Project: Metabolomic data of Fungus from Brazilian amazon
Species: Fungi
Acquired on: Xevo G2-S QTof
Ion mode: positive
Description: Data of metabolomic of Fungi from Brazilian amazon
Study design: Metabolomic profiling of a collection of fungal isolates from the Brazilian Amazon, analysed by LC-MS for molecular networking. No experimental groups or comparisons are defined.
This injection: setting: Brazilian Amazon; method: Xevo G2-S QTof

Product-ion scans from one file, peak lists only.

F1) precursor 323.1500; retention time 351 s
strong (>30%): 291.113 306.136
medium (5-30%): 292.116 307.139 245.092 173.071 263.117 278.140 228.089 213.065
weak (<5%): 212.057 118.065 201.101 277.133

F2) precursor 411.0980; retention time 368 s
strong (>30%): 304.084 303.076
medium (5-30%): 305.087 276.088 411.099 160.039 275.081 144.044 351.078 321.085 364.103
weak (<5%): 178.049 277.091 306.090

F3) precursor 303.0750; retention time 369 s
strong (>30%): 132.044 144.044 275.079 274.072 131.036
medium (5-30%): 247.085 160.039 219.090 273.066 116.049 248.057 303.074 246.078 150.054

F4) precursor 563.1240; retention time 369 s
strong (>30%): 467.071 439.076 485.080 411.082 530.078 468.077 502.085 456.078 484.075 457.086 440.082 486.086 469.085 499.096

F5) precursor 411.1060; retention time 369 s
strong (>30%): 304.085 303.077
medium (5-30%): 305.088 160.039 276.089 411.101 144.044 275.082 351.080 364.105 321.088
weak (<5%): 132.045 178.051 322.092
